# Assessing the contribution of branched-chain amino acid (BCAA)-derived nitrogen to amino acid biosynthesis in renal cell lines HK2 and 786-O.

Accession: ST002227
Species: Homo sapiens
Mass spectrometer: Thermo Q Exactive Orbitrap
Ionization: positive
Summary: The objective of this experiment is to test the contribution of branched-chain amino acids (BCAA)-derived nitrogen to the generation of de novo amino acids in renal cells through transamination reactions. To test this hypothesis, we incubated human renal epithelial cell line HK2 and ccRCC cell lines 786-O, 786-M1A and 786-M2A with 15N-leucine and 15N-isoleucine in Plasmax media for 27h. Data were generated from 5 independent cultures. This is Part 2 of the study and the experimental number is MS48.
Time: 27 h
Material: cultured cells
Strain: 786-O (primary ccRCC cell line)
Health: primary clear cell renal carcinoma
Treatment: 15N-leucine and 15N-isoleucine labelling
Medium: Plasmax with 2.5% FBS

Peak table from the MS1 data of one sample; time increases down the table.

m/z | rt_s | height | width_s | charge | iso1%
268.892 | 712 | 2.5e5 | 17 | - | -
112.112 | 712 | 2.0e5 | 60 | - | -
350.986 | 712 | 1.7e5 | 57 | - | -
203.955 | 712 | 1.5e5 | 14 | - | -
162.928 | 712 | 1.1e5 | 19 | - | -
136.949 | 712 | 9.3e4 | 19 | - | -
150.026 | 712 | 7.9e4 | 15 | - | -
309.202 | 714 | 5.8e5 | 23 | - | -
203.222 | 714 | 2.1e5 | 49 | - | -
348.989 | 714 | 1.5e5 | 28 | - | -
144.927 | 714 | 9.7e4 | 14 | - | -
82.052 | 714 | 9.2e4 | 64 | - | -
311.238 | 714 | 8.4e4 | 18 | - | -
261.241 | 714 | 8.1e4 | 66 | - | -
316.187 | 715 | 1.8e5 | 23 | - | -
147.162 | 716 | 2.2e5 | 53 | - | -
240.966 | 716 | 1.2e5 | 6 | - | -
88.050 | 716 | 1.0e5 | 19 | - | -
105.104 | 716 | 9.6e4 | 13 | - | -
232.140 | 718 | 3.7e5 | 13 | - | -
335.072 | 718 | 3.3e5 | 10 | - | -
178.992 | 718 | 2.0e5 | 9 | - | -
200.974 | 718 | 1.6e5 | 8 | - | -
104.103 | 718 | 1.2e5 | 15 | - | -
92.070 | 718 | 1.1e5 | 29 | - | -
212.125 | 718 | 1.0e5 | 30 | - | -
202.068 | 718 | 8.1e4 | 18 | - | -
310.206 | 719 | 9.4e4 | 22 | - | -
302.146 | 720 | 1.2e5 | 20 | - | -
186.911 | 720 | 9.8e4 | 14 | - | -
277.094 | 720 | 8.6e4 | 10 | - | -
261.120 | 721 | 1.1e6 | 33 | 1 | 15
164.929 | 721 | 2.1e5 | 10 | - | -
264.120 | 723 | 7.6e5 | 6 | - | -
132.115 | 723 | 4.0e5 | 15 | - | -
279.685 | 723 | 3.0e5 | 15 | 2 | 43
342.201 | 723 | 1.8e5 | 6 | - | -
300.891 | 723 | 9.2e4 | 5 | - | -
181.028 | 723 | 8.4e4 | 25 | - | -
120.065 | 724 | 1.6e5 | 14 | - | -
176.091 | 724 | 1.0e5 | 108 | - | -
309.087 | 725 | 8.9e5 | 34 | - | -
130.050 | 725 | 8.2e5 | 35 | - | -
131.047 | 725 | 1.7e5 | 14 | - | -
500.815 | 725 | 1.4e5 | 8 | - | -
132.065 | 725 | 8.6e4 | 90 | - | -
149.057 | 726 | 6.6e5 | 30 | - | -
115.094 | 726 | 2.4e5 | 359 | - | -
245.056 | 726 | 1.4e5 | 13 | - | -
147.076 | 728 | 5.0e5 | 54 | - | -
380.857 | 728 | 2.5e5 | 60 | - | -
478.833 | 728 | 1.6e5 | 24 | - | -
171.076 | 728 | 1.3e5 | 20 | - | -
293.097 | 728 | 1.3e5 | 39 | - | -
160.042 | 729 | 1.3e5 | 11 | - | -
142.026 | 729 | 1.2e5 | 14 | - | -
206.102 | 729 | 1.1e5 | 20 | - | -
226.106 | 729 | 8.9e4 | 50 | - | -
138.055 | 730 | 1.4e5 | 28 | - | -
153.091 | 730 | 8.5e4 | 81 | - | -
98.984 | 731 | 9.8e5 | 29 | - | -
204.086 | 731 | 3.9e5 | 23 | - | -
277.198 | 731 | 1.8e5 | 135 | - | -
144.047 | 731 | 1.4e5 | 31 | - | -
670.777 | 731 | 1.0e5 | 52 | - | -
648.795 | 731 | 9.5e4 | 42 | - | -
213.159 | 731 | 8.4e4 | 63 | - | -
176.989 | 731 | 8.3e4 | 73 | - | -
142.948 | 733 | 1.0e6 | 59 | - | -
218.983 | 733 | 8.2e5 | 52 | - | -
140.010 | 733 | 4.2e5 | 194 | - | -
678.757 | 733 | 7.9e4 | 33 | - | -
338.075 | 734 | 4.2e5 | 15 | - | -
452.842 | 734 | 1.7e5 | 58 | - | -
260.127 | 734 | 1.2e5 | 49 | - | -
558.799 | 734 | 1.1e5 | 30 | - | -
267.106 | 734 | 1.1e5 | 28 | - | -
698.732 | 734 | 1.1e5 | 15 | - | -
419.314 | 734 | 1.0e5 | 52 | - | -
201.159 | 734 | 8.0e4 | 14 | - | -
162.112 | 735 | 2.8e5 | 7 | - | -
183.974 | 735 | 2.7e5 | 50 | - | -
266.114 | 735 | 2.4e5 | 29 | - | -
338.901 | 735 | 2.3e5 | 31 | - | -
430.860 | 735 | 2.2e5 | 30 | - | -
191.066 | 735 | 2.1e5 | 11 | - | -
190.049 | 735 | 1.8e5 | 129 | - | -
482.805 | 735 | 1.8e5 | 25 | - | -
550.819 | 735 | 1.1e5 | 35 | - | -
578.773 | 735 | 8.7e4 | 24 | - | -
353.920 | 735 | 8.4e4 | 21 | - | -
460.823 | 736 | 5.4e5 | 30 | - | -
260.010 | 736 | 4.2e5 | 60 | - | -
416.859 | 736 | 3.5e5 | 19 | - | -
316.960 | 736 | 3.0e5 | 31 | - | -
373.910 | 736 | 2.0e5 | 30 | - | -
275.933 | 736 | 1.9e5 | 25 | - | -
177.957 | 736 | 1.3e5 | 58 | - | -
580.781 | 736 | 1.2e5 | 33 | - | -
205.085 | 736 | 8.2e4 | 68 | - | -
240.924 | 738 | 3.7e5 | 50 | - | -
122.071 | 738 | 3.1e5 | 26 | - | -
447.066 | 738 | 2.8e5 | 10 | - | -
336.893 | 738 | 2.7e5 | 25 | - | -
190.957 | 738 | 1.8e5 | 20 | - | -
436.877 | 738 | 1.3e5 | 37 | - | -
228.122 | 738 | 1.2e5 | 101 | - | -
324.058 | 738 | 1.0e5 | 13 | - | -
277.179 | 738 | 1.0e5 | 53 | - | -
139.097 | 738 | 9.7e4 | 24 | - | -
528.837 | 738 | 8.6e4 | 31 | - | -
536.818 | 738 | 8.3e4 | 14 | - | -
556.836 | 738 | 8.1e4 | 55 | - | -
438.841 | 739 | 7.8e5 | 24 | - | -
358.875 | 739 | 3.9e5 | 31 | - | -
433.886 | 739 | 1.4e5 | 19 | - | -
144.976 | 739 | 1.3e5 | 19 | - | -
187.999 | 739 | 1.2e5 | 51 | - | -
450.017 | 739 | 9.7e4 | 34 | - | -
414.883 | 739 | 9.6e4 | 24 | - | -
200.200 | 739 | 8.0e4 | 85 | - | -
105.953 | 740 | 2.7e5 | 40 | - | -
280.164 | 740 | 1.7e5 | 125 | - | -
203.006 | 740 | 1.6e5 | 53 | - | -
264.158 | 740 | 1.4e5 | 142 | - | -
100.039 | 740 | 1.2e5 | 104 | - | -
140.081 | 740 | 1.2e5 | 24 | - | -
676.750 | 740 | 8.1e4 | 23 | - | -
602.763 | 741 | 8.0e4 | 30 | - | -
391.283 | 744 | 4.5e5 | 400 | - | -
212.108 | 744 | 1.1e5 | 56 | - | -
256.927 | 744 | 9.4e4 | 25 | - | -
429.031 | 745 | 5.2e5 | 30 | - | -
262.143 | 745 | 1.8e5 | 96 | - | -
236.994 | 745 | 1.5e5 | 45 | - | -
156.101 | 745 | 1.1e5 | 125 | - | -
244.117 | 746 | 1.5e5 | 42 | - | -
300.201 | 746 | 1.3e5 | 73 | - | -
422.034 | 748 | 9.7e5 | 11 | - | -
98.984 | 748 | 9.3e5 | 40 | - | -
258.109 | 748 | 9.3e5 | 6 | - | -
589.042 | 748 | 4.0e5 | 10 | 1 | 30
176.961 | 748 | 4.0e5 | 47 | - | -
316.283 | 748 | 3.6e5 | 109 | - | -
162.112 | 748 | 3.4e5 | 6 | - | -
260.221 | 748 | 2.5e5 | 95 | - | -
406.005 | 748 | 2.3e5 | 10 | - | -
212.126 | 748 | 2.0e5 | 9 | - | -
193.133 | 748 | 1.4e5 | 133 | - | -
611.024 | 748 | 1.2e5 | 10 | - | -
567.061 | 748 | 1.2e5 | 11 | - | -
246.133 | 748 | 9.9e4 | 66 | - | -
639.122 | 748 | 9.6e4 | 10 | - | -
145.000 | 748 | 8.5e4 | 38 | - | -
170.081 | 748 | 8.1e4 | 18 | - | -
134.044 | 749 | 2.5e5 | 13 | - | -
423.031 | 749 | 1.9e5 | 11 | - | -
217.987 | 749 | 1.1e5 | 43 | - | -
166.049 | 749 | 9.5e4 | 52 | - | -
179.127 | 749 | 8.7e4 | 82 | - | -
177.050 | 750 | 2.2e5 | 11 | - | -
187.144 | 750 | 7.9e4 | 16 | - | -
103.955 | 751 | 5.5e5 | 47 | - | -
260.196 | 751 | 4.9e5 | 11 | - | -
144.985 | 751 | 3.5e5 | 5 | - | -
121.966 | 751 | 1.3e5 | 48 | - | -
188.091 | 751 | 1.2e5 | 115 | - | -
232.190 | 753 | 3.5e5 | 118 | - | -
256.165 | 753 | 2.4e5 | 168 | - | -
250.987 | 753 | 1.4e5 | 114 | - | -
144.976 | 753 | 1.3e5 | 38 | - | -
202.107 | 753 | 8.9e4 | 106 | - | -
186.112 | 753 | 8.7e4 | 72 | - | -
144.102 | 753 | 8.2e4 | 57 | - | -
145.979 | 754 | 1.5e5 | 49 | - | -
258.662 | 755 | 2.4e5 | 17 | 2 | 34
109.064 | 755 | 8.8e4 | 92 | - | -
144.977 | 756 | 1.1e5 | 10 | - | -
392.286 | 758 | 1.4e5 | 115 | - | -
176.037 | 759 | 1.5e5 | 9 | - | -
134.117 | 759 | 1.2e5 | 127 | - | -
142.086 | 759 | 1.1e5 | 161 | - | -
167.106 | 759 | 9.7e4 | 137 | - | -
252.003 | 759 | 8.9e4 | 96 | - | -
276.195 | 760 | 9.1e5 | 395 | - | -
156.138 | 760 | 3.7e5 | 402 | - | -
172.096 | 760 | 2.8e5 | 138 | - | -
707.935 | 760 | 2.0e5 | 19 | - | -
188.957 | 760 | 2.0e5 | 43 | - | -
550.396 | 760 | 1.3e5 | 19 | - | -
220.169 | 760 | 1.2e5 | 138 | - | -
347.166 | 760 | 9.8e4 | 9 | - | -
618.320 | 762 | 9.6e5 | 29 | - | -
180.101 | 762 | 1.2e5 | 105 | - | -
549.951 | 762 | 8.2e4 | 23 | - | -
706.080 | 763 | 7.8e5 | 33 | - | -
427.094 | 763 | 1.5e5 | 10 | - | -
706.508 | 764 | 6.8e5 | 24 | - | -
619.444 | 764 | 5.8e5 | 29 | - | -
621.441 | 764 | 8.1e4 | 9 | - | -
706.366 | 765 | 7.1e5 | 25 | - | -
360.882 | 765 | 2.1e5 | 68 | - | -
458.860 | 765 | 1.7e5 | 62 | - | -
549.509 | 765 | 1.5e5 | 10 | 3 | 72
278.063 | 765 | 8.2e4 | 6 | - | -
706.792 | 767 | 9.8e5 | 32 | 1 | 30
706.223 | 767 | 8.8e5 | 25 | - | -
706.650 | 767 | 8.3e5 | 25 | 1 | 61
617.695 | 767 | 4.3e5 | 29 | - | -
712.787 | 767 | 1.9e5 | 8 | - | -
712.859 | 767 | 1.8e5 | 19 | - | -
283.018 | 767 | 1.4e5 | 8 | - | -
474.824 | 767 | 9.7e4 | 44 | - | -
572.801 | 767 | 9.1e4 | 57 | - | -
617.821 | 768 | 1.1e6 | 30 | - | -
707.506 | 768 | 7.8e5 | 28 | - | -
705.937 | 768 | 7.7e5 | 23 | - | -
550.062 | 768 | 1.6e5 | 24 | - | -
619.319 | 769 | 8.0e5 | 29 | - | -
243.140 | 769 | 3.4e5 | 11 | 2 | 34
705.794 | 769 | 2.3e5 | 30 | - | -
484.275 | 769 | 1.4e5 | 10 | - | -
713.074 | 769 | 1.3e5 | 11 | - | -
712.359 | 769 | 1.2e5 | 16 | - | -
305.097 | 770 | 2.5e5 | 9 | - | -
713.145 | 770 | 1.1e5 | 13 | - | -
191.127 | 770 | 9.7e4 | 137 | - | -
129.065 | 770 | 8.7e4 | 109 | - | -
91.054 | 770 | 8.5e4 | 24 | - | -
550.284 | 772 | 1.3e5 | 21 | - | -
117.065 | 772 | 8.2e4 | 94 | - | -
744.080 | 773 | 1.3e5 | 10 | - | -
262.906 | 774 | 6.0e5 | 108 | - | -
263.086 | 774 | 9.3e4 | 8 | - | -
300.891 | 774 | 8.3e4 | 24 | - | -
289.256 | 775 | 2.3e5 | 104 | - | -
619.818 | 775 | 1.2e5 | 5 | - | -
382.864 | 777 | 2.7e5 | 75 | - | -
480.842 | 778 | 1.1e5 | 63 | - | -
150.037 | 779 | 8.4e4 | 117 | - | -
118.065 | 779 | 7.9e4 | 96 | - | -
711.932 | 781 | 3.1e5 | 6 | 1 | 70
238.037 | 781 | 1.6e5 | 9 | - | -
712.077 | 783 | 1.7e5 | 24 | - | -
270.180 | 783 | 8.5e4 | 56 | - | -
746.095 | 784 | 3.8e5 | 11 | 1 | 35
212.084 | 784 | 2.6e5 | 48 | - | -
175.144 | 784 | 2.0e5 | 14 | - | -
712.004 | 784 | 1.9e5 | 31 | - | -
712.716 | 784 | 1.7e5 | 13 | - | -
711.789 | 784 | 1.6e5 | 23 | - | -
212.079 | 784 | 1.2e5 | 18 | - | -
297.915 | 784 | 8.7e4 | 146 | - | -
98.984 | 786 | 8.1e5 | 14 | - | -
664.539 | 786 | 1.5e5 | 13 | - | -
260.185 | 786 | 1.2e5 | 109 | - | -
137.045 | 786 | 8.4e4 | 49 | - | -
227.102 | 787 | 1.5e5 | 141 | - | -
103.086 | 787 | 8.0e4 | 82 | - | -
621.940 | 788 | 4.2e5 | 25 | - | -
712.646 | 788 | 1.9e5 | 14 | - | -
154.086 | 788 | 1.1e5 | 124 | - | -
444.030 | 788 | 9.3e4 | 9 | - | -
710.644 | 789 | 8.8e5 | 39 | - | -
621.316 | 789 | 5.1e5 | 39 | - | -
711.501 | 789 | 3.4e5 | 20 | - | -
189.123 | 789 | 1.2e5 | 120 | - | -
131.106 | 789 | 1.0e5 | 55 | - | -
130.966 | 789 | 9.1e4 | 11 | - | -
166.049 | 789 | 8.6e4 | 30 | - | -
307.082 | 791 | 2.2e5 | 13 | 2 | 54
613.157 | 791 | 2.1e5 | 13 | - | -
212.064 | 791 | 1.6e5 | 26 | - | -
160.075 | 791 | 1.5e5 | 26 | - | -
212.108 | 791 | 1.3e5 | 24 | - | -
349.066 | 791 | 9.5e4 | 32 | - | -
226.179 | 791 | 8.5e4 | 53 | - | -
262.897 | 791 | 8.4e4 | 16 | - | -
261.159 | 791 | 8.3e4 | 105 | - | -
622.815 | 792 | 1.1e5 | 25 | - | -
317.287 | 792 | 8.9e4 | 66 | - | -
709.932 | 793 | 1.0e6 | 38 | - | -
212.084 | 793 | 3.9e5 | 42 | - | -
712.859 | 793 | 2.6e5 | 18 | - | -
262.050 | 793 | 1.9e5 | 29 | - | -
614.156 | 793 | 1.7e5 | 10 | - | -
710.218 | 794 | 9.5e5 | 19 | - | -
214.098 | 794 | 4.1e5 | 41 | - | -
342.201 | 794 | 2.4e5 | 39 | - | -
711.644 | 794 | 2.1e5 | 20 | 2 | 81
249.071 | 794 | 1.6e5 | 10 | - | -
263.086 | 794 | 1.4e5 | 8 | - | -
665.402 | 794 | 1.3e5 | 13 | - | -
212.011 | 794 | 1.2e5 | 33 | - | -
621.442 | 796 | 5.9e5 | 24 | 1 | 58
621.567 | 796 | 5.0e5 | 20 | 2 | 106
621.815 | 796 | 4.9e5 | 30 | 2 | 80
621.191 | 796 | 3.9e5 | 38 | - | -
709.645 | 796 | 3.0e5 | 28 | - | -
712.788 | 796 | 2.5e5 | 31 | - | -
529.969 | 796 | 1.9e5 | 38 | - | -
247.226 | 796 | 9.1e4 | 139 | - | -
233.149 | 796 | 8.3e4 | 98 | - | -
709.788 | 797 | 6.9e5 | 27 | - | -
621.691 | 797 | 4.9e5 | 21 | 2 | 105
711.358 | 797 | 4.2e5 | 37 | - | -
529.985 | 797 | 2.0e5 | 37 | - | -
188.128 | 797 | 1.6e5 | 60 | - | -
212.179 | 797 | 9.9e4 | 20 | - | -
212.111 | 797 | 8.3e4 | 23 | - | -
622.564 | 798 | 3.2e5 | 13 | - | -
665.469 | 798 | 1.5e5 | 25 | - | -
125.096 | 798 | 8.9e4 | 122 | - | -
480.841 | 798 | 8.4e4 | 25 | - | -
710.075 | 799 | 8.7e5 | 38 | - | -
711.215 | 799 | 7.4e5 | 23 | - | -
212.126 | 799 | 1.9e5 | 25 | - | -
284.196 | 799 | 1.4e5 | 58 | - | -
270.147 | 799 | 1.2e5 | 47 | - | -
571.996 | 799 | 1.1e5 | 39 | - | -
252.159 | 799 | 9.1e4 | 115 | - | -
612.180 | 799 | 9.1e4 | 15 | - | -
711.072 | 801 | 8.1e5 | 34 | - | -
713.074 | 801 | 1.8e5 | 25 | - | -
164.091 | 801 | 9.3e4 | 109 | - | -
137.058 | 802 | 6.4e5 | 18 | - | -
247.093 | 802 | 3.3e5 | 43 | - | -
711.860 | 802 | 2.3e5 | 9 | - | -
713.145 | 802 | 1.3e5 | 28 | - | -
525.028 | 802 | 1.2e5 | 39 | - | -
248.090 | 802 | 1.1e5 | 29 | - | -
137.065 | 802 | 1.0e5 | 16 | - | -
375.223 | 802 | 8.4e4 | 6 | - | -
162.112 | 803 | 9.5e4 | 6 | - | -
227.174 | 803 | 8.6e4 | 8 | - | -
404.024 | 803 | 8.5e4 | 25 | - | -
710.787 | 804 | 9.4e5 | 42 | - | -
570.997 | 804 | 2.3e5 | 35 | - | -
139.050 | 804 | 1.6e5 | 75 | - | -
713.002 | 804 | 1.6e5 | 43 | - | -
188.115 | 804 | 1.1e5 | 9 | - | -
134.081 | 804 | 1.1e5 | 70 | - | -
170.128 | 804 | 8.3e4 | 21 | - | -
710.502 | 806 | 6.8e5 | 42 | - | -
712.075 | 806 | 2.6e5 | 9 | - | -
713.216 | 806 | 1.3e5 | 22 | - | -
212.061 | 806 | 1.3e5 | 17 | - | -
710.360 | 807 | 7.3e5 | 29 | - | -
275.103 | 807 | 9.5e4 | 37 | - | -
212.178 | 807 | 8.1e4 | 33 | - | -
254.174 | 807 | 7.9e4 | 10 | - | -
164.128 | 808 | 1.5e5 | 65 | - | -
225.123 | 808 | 9.1e4 | 80 | - | -
215.163 | 810 | 1.1e5 | 143 | - | -
621.065 | 811 | 1.9e5 | 20 | - | -
315.157 | 811 | 1.7e5 | 38 | - | -
177.112 | 812 | 8.7e4 | 152 | - | -
233.654 | 813 | 1.1e5 | 17 | - | -
137.983 | 813 | 1.0e5 | 75 | - | -
664.539 | 813 | 9.0e4 | 6 | - | -
92.070 | 813 | 8.6e4 | 94 | - | -
98.984 | 815 | 8.4e5 | 26 | - | -
215.016 | 815 | 1.4e5 | 14 | - | -
173.092 | 815 | 1.0e5 | 114 | - | -
205.154 | 816 | 1.0e5 | 9 | - | -
166.064 | 816 | 9.7e4 | 42 | - | -
156.076 | 817 | 5.6e5 | 61 | - | -
162.112 | 817 | 3.0e5 | 9 | - | -
88.050 | 817 | 9.9e4 | 62 | - | -
712.575 | 817 | 9.4e4 | 13 | - | -
341.879 | 817 | 8.4e4 | 23 | - | -
290.185 | 817 | 8.1e4 | 17 | - | -
194.117 | 819 | 5.0e5 | 118 | - | -
302.147 | 819 | 1.3e5 | 32 | - | -
336.310 | 819 | 8.6e4 | 29 | - | -
186.112 | 819 | 7.9e4 | 38 | - | -
712.930 | 820 | 1.5e5 | 8 | - | -
173.081 | 820 | 1.3e5 | 120 | - | -
444.030 | 820 | 9.8e4 | 14 | - | -
430.070 | 820 | 8.8e4 | 58 | - | -
127.111 | 820 | 8.4e4 | 36 | - | -
212.081 | 821 | 1.0e5 | 10 | - | -
350.986 | 822 | 9.3e4 | 46 | - | -
714.724 | 824 | 2.0e5 | 7 | - | -
143.106 | 824 | 1.0e5 | 93 | - | -
306.092 | 824 | 9.3e4 | 8 | - | -
109.064 | 824 | 8.8e4 | 27 | - | -
715.720 | 826 | 6.6e5 | 5 | - | -
611.183 | 826 | 1.7e5 | 17 | - | -
712.718 | 828 | 3.4e5 | 6 | - | -
712.788 | 828 | 2.8e5 | 9 | - | -
122.081 | 828 | 2.4e5 | 215 | - | -
93.056 | 828 | 2.1e5 | 8 | - | -
714.806 | 828 | 1.4e5 | 8 | - | -
715.887 | 829 | 7.5e5 | 31 | - | -
137.081 | 829 | 6.4e5 | 19 | - | -
716.553 | 829 | 4.1e5 | 8 | - | -
191.164 | 829 | 3.1e5 | 187 | - | -
151.032 | 829 | 2.1e5 | 345 | - | -
399.143 | 829 | 2.0e5 | 20 | - | -
